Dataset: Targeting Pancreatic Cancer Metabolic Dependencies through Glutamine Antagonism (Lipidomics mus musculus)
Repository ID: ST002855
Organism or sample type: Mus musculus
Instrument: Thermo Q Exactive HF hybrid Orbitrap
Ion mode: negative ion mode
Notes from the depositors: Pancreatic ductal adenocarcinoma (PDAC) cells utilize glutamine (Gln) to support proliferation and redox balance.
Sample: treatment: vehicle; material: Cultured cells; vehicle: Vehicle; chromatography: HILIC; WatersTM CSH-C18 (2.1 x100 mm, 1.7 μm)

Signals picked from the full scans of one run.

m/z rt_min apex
748.5297 13.02 6.2e4
734.5350 13.02 2.0e4
672.4985 13.02 1.4e4
830.5545 13.02 1.1e4
925.6000 13.02 1.1e4
816.5396 13.02 1.1e4
751.5249 13.02 8.7e3
724.5049 13.02 7.4e3
775.5980 13.04 6.3e4
804.5776 13.04 5.4e4
570.4661 13.04 2.9e4
788.5825 13.04 1.7e4
580.4953 13.04 1.2e4
995.5859 13.04 1.1e4
774.5301 13.04 1.0e4
761.5826 13.04 9.4e3
830.5333 13.04 7.9e3
597.4853 13.06 6.4e4
594.5107 13.06 1.9e4
900.6344 13.06 1.3e4
818.5488 13.06 1.1e4
854.4702 13.06 7.9e3
1051.5727 13.08 5.6e4
945.5250 13.08 4.9e4
828.5773 13.08 3.7e4
799.4864 13.08 3.2e4
826.5979 13.08 2.7e4
1037.5572 13.08 2.6e4
772.4676 13.08 2.6e4
782.4956 13.08 2.5e4
878.5155 13.08 2.3e4
847.5716 13.08 2.1e4
924.5962 13.08 2.0e4
864.4992 13.08 2.0e4
910.5804 13.08 1.8e4
1133.5751 13.08 1.7e4
1119.5601 13.08 1.5e4
1045.5556 13.08 1.4e4
1027.5285 13.08 1.4e4
1054.5479 13.08 1.3e4
777.5043 13.08 1.2e4
734.5142 13.08 1.1e4
888.0405 13.08 1.1e4
881.4906 13.08 9.3e3
1030.5032 13.08 8.8e3
834.4587 13.08 7.6e3
946.5026 13.08 7.3e3
857.4443 13.08 7.1e3
789.6138 13.08 7.1e3
812.4775 13.08 7.0e3
1006.5998 13.08 6.6e3
972.5442 13.10 3.9e4
836.5818 13.10 3.8e4
955.5536 13.10 2.7e4
791.5646 13.10 2.3e4
733.5398 13.10 1.9e4
918.5853 13.10 1.6e4
932.6008 13.10 1.6e4
845.5675 13.10 1.3e4
853.5722 13.10 1.3e4
985.5351 13.10 1.2e4
1007.5165 13.10 1.2e4
872.4981 13.10 9.1e3
776.5439 13.10 7.4e3
935.5758 13.10 7.1e3
858.5491 13.10 6.7e3
826.5532 13.12 1.1e4
860.5642 13.12 1.0e4
846.5489 13.12 9.2e3
1000.5868 13.12 7.6e3
1259.7996 13.12 6.7e3
660.4980 13.14 1.3e4
698.5139 13.14 1.0e4
859.5717 13.17 1.3e4
854.5933 13.17 1.3e4
696.4980 13.17 1.2e4
800.5451 13.17 8.9e3
926.6507 13.17 7.9e3
800.5821 13.19 5.2e4
866.5929 13.19 3.0e4
822.4834 13.19 2.7e4
849.5024 13.19 2.5e4
928.5309 13.19 1.9e4
832.5121 13.19 1.8e4
850.6190 13.19 1.6e4
837.5508 13.19 1.6e4
914.5149 13.19 1.4e4
884.4727 13.19 9.7e3
996.5179 13.19 8.7e3
827.5210 13.19 8.3e3
904.4869 13.19 7.2e3
875.5665 13.21 5.7e4
546.4661 13.21 4.7e4
570.5106 13.21 3.5e4
786.5665 13.21 1.1e4
899.5832 13.21 6.7e3
710.5137 13.23 2.6e4
556.4947 13.23 1.7e4
958.6161 13.23 1.6e4
944.6004 13.23 1.1e4
879.5866 13.23 8.8e3
790.5401 13.25 5.5e4
862.5977 13.25 2.7e4
860.5437 13.25 1.6e4
367.1293 13.25 6.8e3
787.5764 13.28 6.5e4
814.5955 13.28 6.2e4
760.5503 13.28 5.4e4
812.5461 13.28 4.8e4
353.3425 13.28 3.5e4
961.6117 13.28 3.3e4
856.5690 13.28 3.3e4
975.6268 13.28 3.1e4
842.5549 13.28 2.4e4
777.5410 13.28 2.1e4
869.5792 13.28 1.9e4
896.5988 13.28 1.8e4
737.5837 13.28 1.8e4
772.5505 13.28 1.4e4
849.5669 13.28 1.3e4
924.5570 13.28 1.2e4
969.6101 13.28 9.6e3
938.5716 13.28 8.8e3
834.5269 13.28 8.5e3
676.5290 13.30 3.2e4
810.5664 13.30 2.6e4
814.5010 13.30 2.5e4
914.5725 13.30 1.8e4
886.5413 13.30 1.8e4
910.5196 13.30 1.7e4
796.5989 13.30 1.7e4
686.5133 13.30 1.7e4
947.5964 13.30 1.6e4
876.6347 13.30 1.0e4
951.5803 13.30 9.4e3
882.5843 13.30 8.8e3
494.2216 13.30 8.8e3
955.5936 13.30 8.7e3
978.6023 13.30 7.4e3
351.2209 13.30 6.5e3
753.5404 13.32 6.6e4
726.5219 13.32 5.1e4
900.5563 13.32 3.4e4
835.5449 13.32 2.8e4
808.5254 13.32 2.8e4
831.4913 13.32 2.6e4
910.5800 13.32 2.0e4
906.5849 13.32 1.8e4
370.2447 13.32 9.0e3
827.5567 13.32 8.9e3
946.7853 13.32 8.1e3
886.5795 13.34 5.9e4
872.5635 13.34 3.4e4
828.5768 13.34 3.4e4
780.5324 13.34 2.7e4
924.5953 13.34 2.3e4
377.1581 13.34 1.1e4
968.5833 13.34 1.0e4
889.5556 13.34 8.2e3
634.3458 13.34 6.4e3
1013.5564 13.36 4.1e4
807.5516 13.36 2.7e4
1109.5750 13.36 2.3e4
1021.5562 13.36 2.3e4
1095.5587 13.36 2.2e4
863.1148 13.36 2.2e4
716.5146 13.36 2.0e4
983.5155 13.36 1.8e4
472.2402 13.36 1.8e4
961.5371 13.36 1.5e4
795.5955 13.36 1.3e4
954.5663 13.36 1.1e4
405.2676 13.36 7.0e3
453.3043 13.36 6.9e3
421.2031 13.36 6.7e3
658.3668 13.36 6.5e3
931.5536 13.38 4.8e4
1003.5281 13.38 2.5e4
1030.5486 13.38 2.1e4
864.0276 13.38 2.0e4
836.5813 13.38 1.7e4
932.6010 13.38 1.6e4
1103.5578 13.38 1.3e4
532.9250 13.38 7.2e3
537.3649 13.38 7.1e3
873.5869 13.40 5.5e4
617.5115 13.40 2.8e4
854.5330 13.43 3.5e4
381.1660 13.43 1.4e4
853.5725 13.43 7.0e3
854.5928 13.45 3.7e4
572.4816 13.45 3.6e4
596.5262 13.45 3.3e4
875.5660 13.45 3.0e4
835.5712 13.45 1.6e4
830.4886 13.45 1.1e4
840.5168 13.45 8.5e3
746.5792 13.47 4.8e4
912.5951 13.47 3.7e4
568.4944 13.47 3.4e4
822.5273 13.47 2.3e4
898.5802 13.47 2.3e4
806.5481 13.47 1.5e4
916.5437 13.47 1.4e4
902.5277 13.47 1.2e4
521.2754 13.47 1.1e4
709.5179 13.47 1.1e4
929.5467 13.47 9.9e3
886.5133 13.49 6.0e4
702.5450 13.49 5.6e4
940.5872 13.49 5.3e4
868.4857 13.49 5.2e4
834.5409 13.49 4.5e4
411.1416 13.49 4.4e4
754.5324 13.49 4.0e4
700.5735 13.49 3.6e4
876.6131 13.49 2.7e4
934.5713 13.49 2.6e4
974.5335 13.49 2.5e4
447.0639 13.49 2.5e4
1008.5754 13.49 2.0e4
776.1957 13.49 1.9e4
463.3456 13.49 1.7e4
837.5146 13.49 1.7e4
414.1470 13.49 1.2e4
920.5556 13.49 1.1e4
412.2162 13.49 9.3e3
485.2157 13.49 7.1e3
895.5046 13.51 4.6e4
836.5410 13.51 3.5e4
878.5134 13.51 3.1e4
972.8007 13.51 2.6e4
862.5636 13.51 2.6e4
1000.8317 13.51 2.1e4
960.5172 13.51 1.4e4
614.3916 13.51 1.3e4
374.9921 13.51 1.2e4
393.1718 13.51 1.2e4
487.2853 13.51 1.0e4
681.5089 13.51 9.4e3
700.4133 13.51 8.9e3
737.4279 13.51 7.3e3
410.1617 13.51 7.2e3
724.5296 13.55 4.2e4
806.4874 13.55 3.3e4
820.6081 13.55 2.2e4
657.4868 13.55 1.5e4
395.1246 13.55 1.1e4
683.5029 13.55 1.1e4
772.5491 13.55 1.1e4
634.3458 13.55 9.0e3
829.5719 13.57 6.3e4
894.5843 13.57 5.4e4
833.5076 13.57 5.4e4
553.8747 13.57 2.5e4
368.2474 13.57 2.1e4
938.5723 13.57 1.2e4
688.5819 13.57 1.1e4
760.5506 13.59 3.9e4
952.5888 13.59 3.4e4
786.5667 13.59 2.0e4
397.1080 13.59 8.1e3
828.5694 13.61 6.0e4
920.6010 13.61 5.8e4
633.4870 13.61 3.7e4
859.5225 13.61 2.5e4
832.5043 13.61 2.4e4
937.5918 13.61 2.4e4
860.5269 13.61 2.3e4
892.5897 13.61 2.2e4
1002.6037 13.61 2.1e4
819.6400 13.61 2.0e4
837.5428 13.61 1.9e4
842.5320 13.61 1.9e4
910.5757 13.61 1.8e4
407.1874 13.61 1.1e4
473.3998 13.63 2.3e4
739.4436 13.63 1.4e4
367.1502 13.63 9.0e3
864.6131 13.66 3.4e4
757.4759 13.66 2.6e4
960.6324 13.66 2.3e4
822.5274 13.66 2.3e4
836.5063 13.66 1.7e4
864.6343 13.66 1.5e4
946.6156 13.66 1.4e4
351.2208 13.66 1.2e4
420.2427 13.66 1.1e4
383.1748 13.66 8.0e3
886.5195 13.68 5.8e4
901.5818 13.68 4.6e4
410.1438 13.68 4.4e4
834.5411 13.68 3.5e4
940.5882 13.68 3.2e4
881.6051 13.68 1.6e4
563.3990 13.68 1.2e4
477.3437 13.68 1.2e4
412.1452 13.68 1.1e4
506.1476 13.68 9.3e3
532.9255 13.68 8.1e3
404.3104 13.68 7.9e3
528.4269 13.68 7.8e3
754.5328 13.70 3.0e4
741.5069 13.70 2.2e4
924.5960 13.70 1.8e4
960.5901 13.70 1.3e4
848.5430 13.70 1.3e4
418.3255 13.70 1.3e4
613.3967 13.70 1.2e4
503.1488 13.70 1.0e4
660.5507 13.70 1.0e4
606.3245 13.70 9.8e3
409.2911 13.70 8.8e3
971.5853 13.73 4.9e4
816.5170 13.73 4.0e4
918.6239 13.73 3.9e4
806.4887 13.73 3.4e4
875.5957 13.73 3.4e4
780.5172 13.73 3.1e4
912.5354 13.73 3.1e4
648.3713 13.73 2.6e4
775.5697 13.73 2.3e4
898.5203 13.73 2.1e4
947.5416 13.73 1.7e4
466.3022 13.73 1.7e4
487.2265 13.73 1.4e4
650.3683 13.73 1.3e4
374.3274 13.73 1.2e4
974.5602 13.73 1.1e4
616.3531 13.73 8.1e3
539.5049 13.73 7.0e3
700.5198 13.75 4.1e4
952.5888 13.75 3.0e4
633.3432 13.75 2.6e4
483.3273 13.75 2.5e4
822.6147 13.75 2.3e4
561.3037 13.75 2.0e4
966.6044 13.75 1.8e4
747.4306 13.75 1.5e4
534.2842 13.75 1.4e4
586.3273 13.75 1.4e4
498.3077 13.75 1.2e4
854.5924 13.77 5.2e4
616.5424 13.77 2.8e4
950.6112 13.77 2.0e4
439.2836 13.77 1.9e4
445.2214 13.77 1.5e4
501.2423 13.77 1.4e4
378.1535 13.77 1.1e4
507.1465 13.77 7.7e3
830.6190 13.79 5.5e4
482.3329 13.79 1.9e4
796.5935 13.79 1.1e4
567.3908 13.79 9.2e3
910.6162 13.81 3.4e4
838.5201 13.81 3.4e4
730.6290 13.81 2.7e4
896.6008 13.81 2.2e4
706.5560 13.81 1.5e4
840.6124 13.84 5.3e4
687.5790 13.84 2.5e4
630.3687 13.84 2.4e4
358.1510 13.88 6.4e4
417.3221 13.88 4.8e4
835.5220 13.88 4.8e4
420.3232 13.88 4.7e4
533.4064 13.88 3.8e4
405.3037 13.88 3.0e4
679.5634 13.88 2.9e4
379.2521 13.88 2.0e4
494.2215 13.88 1.5e4
561.4866 13.88 1.2e4
440.2836 13.91 6.5e4
406.1416 13.91 6.4e4
403.3067 13.91 6.1e4
701.5948 13.91 6.1e4
729.6260 13.91 5.8e4
815.6294 13.91 5.8e4
564.3445 13.91 5.4e4
816.6326 13.91 4.8e4
373.0451 13.91 4.2e4
641.4459 13.91 3.3e4
535.3675 13.91 3.3e4
512.2445 13.91 2.3e4
535.3856 13.91 2.1e4
1064.6011 13.91 1.7e4
495.2252 13.91 1.5e4
370.1692 13.91 1.5e4
351.1812 13.91 1.5e4
519.3903 13.91 1.4e4
468.3148 13.95 6.0e4
352.2128 13.95 5.7e4
393.3736 13.95 4.5e4
393.2939 13.95 4.3e4
882.5547 13.95 3.2e4
612.3942 13.95 3.2e4
484.2133 13.95 2.7e4
663.5690 13.95 2.2e4
421.2991 13.95 2.0e4
365.2329 13.95 1.9e4
